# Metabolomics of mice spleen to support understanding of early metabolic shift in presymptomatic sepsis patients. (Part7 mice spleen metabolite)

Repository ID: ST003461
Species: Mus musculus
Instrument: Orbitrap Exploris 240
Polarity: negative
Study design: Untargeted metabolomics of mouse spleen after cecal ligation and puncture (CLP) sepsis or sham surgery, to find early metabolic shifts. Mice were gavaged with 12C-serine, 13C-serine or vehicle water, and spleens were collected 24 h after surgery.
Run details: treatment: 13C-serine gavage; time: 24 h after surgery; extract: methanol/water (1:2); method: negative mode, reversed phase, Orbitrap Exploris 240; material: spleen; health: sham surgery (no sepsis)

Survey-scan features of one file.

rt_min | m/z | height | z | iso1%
0.91 | 343.870 | 4.4e4 | - | -
0.91 | 237.930 | 4.3e4 | - | -
0.91 | 240.855 | 4.0e4 | - | -
0.91 | 334.863 | 3.8e4 | - | -
0.91 | 270.866 | 3.7e4 | - | -
0.91 | 188.908 | 3.6e4 | - | -
0.92 | 128.878 | 1.5e5 | - | -
0.92 | 210.885 | 6.9e4 | - | -
0.92 | 185.845 | 5.3e4 | - | -
0.92 | 228.960 | 4.7e4 | - | -
0.92 | 342.871 | 4.3e4 | - | -
0.92 | 482.790 | 4.3e4 | - | -
0.92 | 274.960 | 3.5e4 | - | -
0.93 | 123.902 | 2.0e5 | - | -
0.93 | 231.871 | 9.8e4 | - | -
0.93 | 195.811 | 6.1e4 | - | -
0.94 | 219.845 | 1.8e5 | - | -
0.94 | 238.858 | 5.9e4 | - | -
0.96 | 170.871 | 2.1e5 | - | -
0.96 | 172.868 | 1.3e5 | - | -
0.96 | 187.861 | 1.1e5 | - | -
0.96 | 164.836 | 1.1e5 | - | -
0.96 | 183.848 | 8.7e4 | - | -
0.96 | 193.877 | 7.0e4 | - | -
0.96 | 248.887 | 6.3e4 | - | -
0.96 | 149.887 | 5.2e4 | - | -
0.96 | 141.868 | 4.6e4 | - | -
0.96 | 265.851 | 4.4e4 | - | -
0.96 | 180.982 | 3.8e4 | - | -
0.96 | 168.946 | 3.7e4 | - | -
0.97 | 257.914 | 9.1e4 | - | -
0.97 | 155.910 | 6.8e4 | - | -
0.97 | 275.880 | 5.7e4 | - | -
0.97 | 328.828 | 4.4e4 | - | -
0.98 | 221.842 | 1.1e5 | - | -
1.00 | 248.904 | 1.1e5 | - | -
1.00 | 303.913 | 1.0e5 | - | -
1.00 | 342.824 | 3.8e4 | - | -
1.01 | 402.917 | 2.6e5 | - | -
1.01 | 233.931 | 1.8e5 | - | -
1.01 | 418.891 | 1.5e5 | - | -
1.01 | 434.867 | 1.3e5 | 1 | 23
1.01 | 275.906 | 1.2e5 | - | -
1.01 | 289.949 | 1.0e5 | - | -
1.01 | 178.949 | 8.8e4 | - | -
1.01 | 260.919 | 7.0e4 | - | -
1.01 | 317.886 | 6.5e4 | - | -
1.01 | 340.946 | 6.4e4 | - | -
1.01 | 116.986 | 6.3e4 | - | -
1.01 | 314.900 | 6.2e4 | - | -
1.01 | 117.936 | 5.8e4 | - | -
1.01 | 312.917 | 5.7e4 | - | -
1.01 | 420.889 | 4.9e4 | - | -
1.01 | 154.933 | 4.5e4 | - | -
1.01 | 321.899 | 4.3e4 | - | -
1.01 | 450.841 | 4.1e4 | - | -
1.01 | 188.894 | 4.0e4 | - | -
1.01 | 273.193 | 4.0e4 | - | -
1.01 | 389.886 | 3.9e4 | - | -
1.01 | 278.875 | 3.7e4 | - | -
1.01 | 302.914 | 3.6e4 | - | -
1.01 | 325.881 | 3.6e4 | - | -
1.01 | 365.884 | 3.5e4 | - | -
1.02 | 294.880 | 2.1e5 | 1 | 26
1.02 | 179.936 | 1.9e5 | - | -
1.02 | 320.886 | 1.6e5 | - | -
1.02 | 302.874 | 1.5e5 | 1 | 13
1.02 | 136.872 | 1.5e5 | - | -
1.02 | 134.875 | 1.2e5 | - | -
1.02 | 306.869 | 8.4e4 | - | -
1.02 | 180.862 | 8.0e4 | - | -
1.02 | 205.936 | 6.6e4 | - | -
1.02 | 178.865 | 6.2e4 | - | -
1.02 | 138.869 | 4.9e4 | - | -
1.02 | 276.915 | 4.3e4 | - | -
1.02 | 566.624 | 4.3e4 | - | -
1.02 | 110.943 | 4.2e4 | - | -
1.02 | 144.904 | 4.2e4 | - | -
1.02 | 182.860 | 3.9e4 | - | -
1.04 | 170.833 | 2.4e5 | - | -
1.04 | 168.836 | 1.6e5 | - | -
1.04 | 172.830 | 1.4e5 | - | -
1.04 | 421.837 | 3.5e4 | - | -
1.05 | 625.187 | 1.4e5 | - | -
1.06 | 116.929 | 2.0e5 | - | -
1.06 | 226.966 | 3.6e4 | - | -
1.07 | 121.913 | 2.4e5 | - | -
1.07 | 84.991 | 4.1e4 | - | -
1.08 | 145.098 | 2.3e5 | - | -
1.08 | 232.130 | 1.4e5 | - | -
1.08 | 327.010 | 1.3e5 | - | -
1.08 | 258.916 | 6.8e4 | - | -
1.08 | 192.929 | 5.3e4 | - | -
1.08 | 198.945 | 4.8e4 | - | -
1.09 | 159.869 | 1.8e5 | - | -
1.09 | 196.894 | 8.2e4 | - | -
1.09 | 214.892 | 5.9e4 | - | -
1.11 | 102.957 | 1.8e5 | - | -
1.11 | 258.039 | 1.2e5 | - | -
1.12 | 289.033 | 2.0e5 | - | -
1.12 | 229.012 | 1.5e5 | - | -
1.12 | 244.963 | 1.4e5 | - | -
1.12 | 138.860 | 1.1e5 | - | -
1.12 | 168.991 | 7.5e4 | - | -
1.12 | 273.038 | 5.4e4 | - | -
1.13 | 147.030 | 2.4e5 | - | -
1.13 | 384.037 | 2.1e5 | - | -
1.13 | 179.842 | 1.8e5 | - | -
1.13 | 129.019 | 1.5e5 | - | -
1.13 | 201.071 | 1.5e5 | - | -
1.13 | 203.087 | 1.4e5 | - | -
1.13 | 105.039 | 1.3e5 | - | -
1.13 | 157.863 | 1.2e5 | - | -
1.13 | 218.817 | 1.2e5 | - | -
1.13 | 177.845 | 1.0e5 | - | -
1.13 | 171.006 | 9.5e4 | - | -
1.13 | 115.004 | 7.6e4 | - | -
1.13 | 129.867 | 7.5e4 | - | -
1.13 | 87.009 | 7.3e4 | - | -
1.13 | 181.839 | 6.7e4 | - | -
1.13 | 203.074 | 5.8e4 | - | -
1.13 | 155.866 | 5.3e4 | - | -
1.13 | 101.024 | 4.4e4 | - | -
1.14 | 178.815 | 2.5e5 | - | -
1.14 | 215.869 | 2.4e5 | - | -
1.14 | 269.938 | 2.1e5 | - | -
1.14 | 260.125 | 1.8e5 | - | -
1.14 | 217.865 | 1.7e5 | - | -
1.14 | 113.036 | 1.7e5 | - | -
1.14 | 88.040 | 1.5e5 | - | -
1.14 | 273.157 | 1.0e5 | - | -
1.14 | 193.035 | 1.0e5 | - | -
1.14 | 114.020 | 9.3e4 | - | -
1.14 | 209.030 | 7.9e4 | - | -
1.15 | 307.074 | 2.4e5 | - | -
1.15 | 432.088 | 1.7e5 | - | -
1.15 | 219.846 | 1.2e5 | - | -
1.15 | 310.941 | 1.2e5 | - | -
1.15 | 246.146 | 1.1e5 | - | -
1.15 | 259.816 | 1.1e5 | - | -
1.16 | 233.930 | 2.6e5 | - | -
1.16 | 233.936 | 2.1e5 | - | -
1.16 | 221.926 | 1.6e5 | - | -
1.16 | 366.109 | 1.5e5 | - | -
1.16 | 96.960 | 1.2e5 | - | -
1.16 | 221.903 | 1.1e5 | - | -
1.16 | 181.029 | 1.1e5 | - | -
1.16 | 300.049 | 9.0e4 | - | -
1.16 | 162.830 | 5.8e4 | - | -
1.17 | 170.833 | 2.3e5 | - | -
1.17 | 183.848 | 1.8e5 | - | -
1.17 | 339.838 | 1.7e5 | - | -
1.17 | 168.836 | 1.4e5 | - | -
1.17 | 185.845 | 1.4e5 | - | -
1.17 | 172.830 | 1.2e5 | - | -
1.17 | 188.068 | 1.2e5 | - | -
1.17 | 126.881 | 1.0e5 | - | -
1.17 | 391.902 | 7.5e4 | - | -
1.17 | 341.835 | 5.8e4 | - | -
1.17 | 197.902 | 5.1e4 | - | -
1.17 | 128.878 | 4.9e4 | - | -
1.17 | 245.089 | 4.8e4 | - | -
1.17 | 221.843 | 4.8e4 | - | -
1.18 | 187.861 | 2.8e5 | - | -
1.18 | 201.052 | 2.4e5 | - | -
1.18 | 135.902 | 2.0e5 | - | -
1.18 | 225.897 | 1.9e5 | - | -
1.18 | 189.858 | 1.9e5 | - | -
1.18 | 127.051 | 1.6e5 | - | -
1.18 | 299.919 | 9.8e4 | - | -
1.18 | 166.018 | 9.7e4 | - | -
1.18 | 141.868 | 7.7e4 | - | -
1.18 | 238.050 | 6.5e4 | - | -
1.18 | 244.987 | 6.5e4 | - | -
1.18 | 248.922 | 5.8e4 | - | -
1.19 | 262.974 | 1.3e5 | - | -
1.19 | 217.976 | 8.2e4 | - | -
1.19 | 226.039 | 6.4e4 | - | -
1.20 | 258.979 | 2.2e5 | - | -
1.20 | 355.136 | 1.4e5 | - | -
1.20 | 124.991 | 1.2e5 | - | -
1.20 | 156.078 | 9.9e4 | - | -
1.20 | 101.072 | 9.0e4 | - | -
1.20 | 178.083 | 8.6e4 | - | -
1.20 | 269.995 | 7.9e4 | - | -
1.20 | 255.110 | 7.8e4 | - | -
1.20 | 103.004 | 3.7e4 | - | -
1.22 | 217.048 | 2.5e5 | - | -
1.22 | 171.041 | 2.0e5 | - | -
1.22 | 295.065 | 7.5e4 | - | -
1.22 | 163.025 | 5.5e4 | - | -
1.22 | 133.014 | 5.4e4 | - | -
1.22 | 118.993 | 5.3e4 | - | -
1.22 | 85.947 | 5.2e4 | - | -
1.22 | 113.989 | 5.1e4 | - | -
1.22 | 222.072 | 4.2e4 | - | -
1.22 | 268.963 | 3.8e4 | - | -
1.22 | 282.121 | 3.6e4 | - | -
1.23 | 102.949 | 2.6e5 | - | -
1.23 | 246.073 | 2.5e5 | - | -
